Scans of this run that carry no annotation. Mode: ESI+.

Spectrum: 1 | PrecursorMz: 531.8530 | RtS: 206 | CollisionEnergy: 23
mass,Rel. Int.
287.112,100
95.036,91
116.081,86
314.989,85
212.818,79

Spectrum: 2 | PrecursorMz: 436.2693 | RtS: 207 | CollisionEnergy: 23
mass,Rel. Int.
155.435,100
212.415,99
63.367,95
99.944,94
164.555,87

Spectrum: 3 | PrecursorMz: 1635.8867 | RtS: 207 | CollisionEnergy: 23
mass,Rel. Int.
1092.132,100
1088.328,98
404.258,84
866.066,82
203.536,78
267.848,75
178.894,75
156.447,65
217.468,65
192.130,64

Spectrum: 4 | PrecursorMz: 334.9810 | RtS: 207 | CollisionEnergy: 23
mass,Rel. Int.
205.024,100
310.738,52
249.231,50
76.043,49
168.975,46
294.727,45

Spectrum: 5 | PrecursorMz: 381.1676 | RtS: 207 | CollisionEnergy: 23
mass,Rel. Int.
381.167,100
193.197,8
180.803,8
74.873,8
52.076,7
147.122,7

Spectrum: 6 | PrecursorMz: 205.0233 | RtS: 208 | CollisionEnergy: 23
mass,Rel. Int.
205.023,100
88.978,17
76.901,8
61.900,7

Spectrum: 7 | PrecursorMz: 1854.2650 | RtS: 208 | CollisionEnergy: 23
mass,Rel. Int.
733.146,100
242.858,94
1584.842,93
1725.026,89
291.314,85
592.042,80
323.960,74

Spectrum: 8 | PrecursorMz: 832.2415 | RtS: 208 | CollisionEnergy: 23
mass,Rel. Int.
355.070,100
299.062,31
239.095,25
221.085,20
415.037,18
429.087,17
281.051,15
250.957,12
380.445,11
468.017,10
98.077,9

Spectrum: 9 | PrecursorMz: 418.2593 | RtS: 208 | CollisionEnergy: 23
mass,Rel. Int.
202.066,100
347.381,65
277.238,63
350.893,56
210.004,54
154.811,53

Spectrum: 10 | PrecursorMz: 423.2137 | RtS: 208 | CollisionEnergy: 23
mass,Rel. Int.
423.214,100
62.036,8
415.483,7
83.936,7

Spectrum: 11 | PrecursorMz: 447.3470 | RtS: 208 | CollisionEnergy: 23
mass,Rel. Int.
122.139,100
419.869,98
355.389,95
61.083,88
131.924,87

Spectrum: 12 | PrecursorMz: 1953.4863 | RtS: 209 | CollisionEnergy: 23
mass,Rel. Int.
804.168,100
470.861,97
361.319,88
531.128,86
192.464,85
531.528,83
246.190,83
236.537,83
169.982,79
343.938,78
287.521,78

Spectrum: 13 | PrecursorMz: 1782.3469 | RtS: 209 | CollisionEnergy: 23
mass,Rel. Int.
937.805,100
1047.047,94
322.992,91
1351.459,90
933.626,88
256.570,86
340.403,86
555.333,84
175.361,81
157.645,80
175.748,79
281.244,78
156.903,70

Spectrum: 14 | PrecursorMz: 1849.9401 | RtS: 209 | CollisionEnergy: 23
mass,Rel. Int.
202.066,100
202.322,81
892.300,70
503.604,68
172.365,64
159.392,58

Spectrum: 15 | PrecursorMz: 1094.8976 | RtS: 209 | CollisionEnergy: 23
mass,Rel. Int.
382.083,100
1034.251,98
304.091,83
115.042,82
316.106,75

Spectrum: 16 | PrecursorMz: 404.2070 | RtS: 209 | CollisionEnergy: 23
mass,Rel. Int.
202.066,100
93.401,69
261.342,64
293.949,62
215.110,61
67.644,61
56.784,60
63.356,60
94.299,59
79.601,59
83.808,58
70.359,56
65.520,56
115.778,52

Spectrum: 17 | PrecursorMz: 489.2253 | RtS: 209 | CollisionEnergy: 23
mass,Rel. Int.
489.225,100
418.996,13
181.174,8
291.782,8
193.073,7
352.978,7
125.890,7

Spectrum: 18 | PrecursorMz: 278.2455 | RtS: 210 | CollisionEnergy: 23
mass,Rel. Int.
278.245,100
202.066,81
122.987,44
54.062,44

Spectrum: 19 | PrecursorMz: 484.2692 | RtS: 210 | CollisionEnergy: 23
mass,Rel. Int.
484.274,100
56.072,34
374.728,33
345.332,30
445.805,29

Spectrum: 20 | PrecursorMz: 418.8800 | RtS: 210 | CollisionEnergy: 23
mass,Rel. Int.
247.300,100
98.133,100
286.804,98
126.980,97
216.175,92
87.054,89

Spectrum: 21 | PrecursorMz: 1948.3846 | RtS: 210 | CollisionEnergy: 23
mass,Rel. Int.
1774.000,100
172.334,92
404.821,91
733.314,89
1331.461,87
198.949,86
278.892,83
174.699,79
293.324,77
216.251,77
281.556,73
255.098,73

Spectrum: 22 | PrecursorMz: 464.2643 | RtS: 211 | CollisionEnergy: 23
mass,Rel. Int.
50.634,100
85.115,97
359.247,95
72.862,92
91.494,91
64.760,87
263.635,86
65.824,81

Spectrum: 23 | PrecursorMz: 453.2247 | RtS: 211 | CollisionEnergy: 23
mass,Rel. Int.
453.225,100
88.978,28
203.953,26
316.699,23
432.097,23
66.053,22
64.061,22
344.402,21
55.010,21
332.236,20

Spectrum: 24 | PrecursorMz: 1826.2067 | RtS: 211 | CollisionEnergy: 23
mass,Rel. Int.
1363.708,100
483.105,90
1459.154,90
1011.927,88
697.765,82
155.278,82
206.527,81
743.592,80
878.418,79
534.815,79
254.214,77
156.359,75

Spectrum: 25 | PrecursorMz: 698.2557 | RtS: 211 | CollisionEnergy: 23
mass,Rel. Int.
295.103,100
239.095,65
369.123,59
643.601,36
177.140,31
172.118,29

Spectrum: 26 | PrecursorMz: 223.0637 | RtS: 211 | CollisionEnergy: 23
mass,Rel. Int.
223.064,100
106.930,14
152.134,14
75.051,14
68.956,13
86.123,12

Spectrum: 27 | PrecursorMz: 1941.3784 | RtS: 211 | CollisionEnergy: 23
mass,Rel. Int.
442.601,100
152.521,95
286.056,92
482.313,92
443.597,88

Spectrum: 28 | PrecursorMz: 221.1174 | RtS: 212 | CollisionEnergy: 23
mass,Rel. Int.
221.117,100
90.977,31
176.865,8
156.872,6
200.093,6

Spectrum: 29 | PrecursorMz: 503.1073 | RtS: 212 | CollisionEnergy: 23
mass,Rel. Int.
299.062,100
415.036,62
281.050,25
167.055,23
149.045,22
359.029,20
54.916,20
104.970,19
297.775,19
296.739,18

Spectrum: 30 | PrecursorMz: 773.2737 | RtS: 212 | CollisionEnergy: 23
mass,Rel. Int.
91.978,100
345.186,86
537.752,84
124.145,78

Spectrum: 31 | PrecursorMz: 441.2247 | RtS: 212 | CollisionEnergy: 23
mass,Rel. Int.
441.225,100
139.927,6
105.901,5
378.438,5
106.885,5
267.746,5
58.007,4

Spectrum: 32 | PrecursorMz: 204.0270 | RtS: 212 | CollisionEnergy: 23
mass,Rel. Int.
204.027,100
45.905,21
141.815,19

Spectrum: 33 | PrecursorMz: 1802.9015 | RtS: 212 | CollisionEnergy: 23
mass,Rel. Int.
1461.872,100
257.255,86
1246.533,83
228.934,81
163.162,79
388.390,77

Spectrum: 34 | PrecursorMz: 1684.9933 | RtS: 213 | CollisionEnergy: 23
mass,Rel. Int.
202.066,100
1036.438,91
236.469,80
595.306,75
227.766,73
391.684,71
212.270,65

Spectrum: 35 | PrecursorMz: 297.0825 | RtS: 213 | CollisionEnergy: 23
mass,Rel. Int.
202.066,100
73.066,53
94.029,52
238.835,50
161.104,48

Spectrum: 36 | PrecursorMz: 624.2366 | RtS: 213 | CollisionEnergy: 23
mass,Rel. Int.
295.104,100
225.220,86
259.800,78
88.922,69
265.770,68

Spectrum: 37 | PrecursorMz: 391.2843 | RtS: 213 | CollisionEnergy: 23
mass,Rel. Int.
202.066,100
88.978,76
209.013,59
251.039,53
243.303,48

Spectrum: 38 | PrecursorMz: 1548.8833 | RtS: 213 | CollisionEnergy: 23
mass,Rel. Int.
795.024,100
781.896,82
152.338,77
242.956,73
222.251,70

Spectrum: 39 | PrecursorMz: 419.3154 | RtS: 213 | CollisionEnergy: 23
mass,Rel. Int.
214.076,100
231.211,93
337.117,78
259.721,77
313.162,74

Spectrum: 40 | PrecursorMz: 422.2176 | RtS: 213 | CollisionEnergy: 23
mass,Rel. Int.
88.978,100
67.005,96
382.920,92
53.961,73

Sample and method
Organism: Homo sapiens
Mass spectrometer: Thermo Orbitrap Exploris 240
Treatment: HCMV infection (TB40/E-GFP)
Strain: HFF-hTERT fibroblasts
Material: cultured fibroblast cells
Time: 48 hours post infection
Run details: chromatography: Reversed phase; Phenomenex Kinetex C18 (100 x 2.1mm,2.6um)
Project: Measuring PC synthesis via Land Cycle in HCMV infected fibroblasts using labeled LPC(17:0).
